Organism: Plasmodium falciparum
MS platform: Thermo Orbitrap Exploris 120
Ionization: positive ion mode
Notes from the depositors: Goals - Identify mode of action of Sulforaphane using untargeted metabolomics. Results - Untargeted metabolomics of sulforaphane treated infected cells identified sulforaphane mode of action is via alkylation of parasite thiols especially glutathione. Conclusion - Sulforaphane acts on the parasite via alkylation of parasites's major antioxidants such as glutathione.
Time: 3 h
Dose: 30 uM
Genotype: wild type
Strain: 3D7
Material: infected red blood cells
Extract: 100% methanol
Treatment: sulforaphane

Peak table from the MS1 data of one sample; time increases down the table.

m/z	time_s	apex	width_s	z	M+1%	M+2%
162.149	9	1.2e6	4	-	-	-
88.076	11	8.4e5	13	-	-	-
340.273	12	5.2e5	21	-	-	-
144.982	13	2.2e6	14	-	-	-
81.045	19	2.3e6	61	-	-	-
74.096	20	5.7e5	19	-	-	-
75.613	22	1.0e6	8	-	-	-
146.980	22	8.7e5	33	-	-	-
162.149	23	2.0e6	13	-	-	-
171.113	27	1.3e6	7	-	-	-
679.481	27	2.5e5	9	-	-	-
679.473	28	3.4e5	9	-	-	-
162.149	30	2.2e6	5	-	-	-
88.076	30	8.5e5	17	-	-	-
171.113	33	1.2e6	12	-	-	-
75.613	33	1.0e6	13	-	-	-
340.273	33	4.9e5	110	2	37	-
679.550	33	4.0e5	17	-	-	-
162.149	37	2.4e6	17	1	10	-
74.096	39	5.9e5	13	-	-	-
340.241	42	2.2e5	16	-	-	-
679.473	45	3.3e5	40	-	-	-
679.481	45	3.1e5	7	-	-	-
270.728	46	3.9e5	40	-	-	-
227.181	48	2.6e5	23	-	-	-
340.246	49	4.5e5	28	-	-	-
227.168	49	3.2e5	24	-	-	-
171.113	50	1.4e6	37	-	-	-
144.982	54	2.0e6	15	-	-	-
146.980	54	9.7e5	88	-	-	-
88.076	61	9.1e5	55	-	-	-
118.086	61	5.8e5	16	-	-	-
209.165	64	4.6e5	7	-	-	-
74.096	66	6.7e5	40	-	-	-
144.982	69	1.8e6	8	-	-	-
227.168	70	3.7e5	19	-	-	-
229.182	70	2.8e5	70	-	-	-
679.481	72	3.3e5	12	-	-	-
168.069	73	2.8e5	4	-	-	-
104.107	74	2.8e5	6	-	-	-
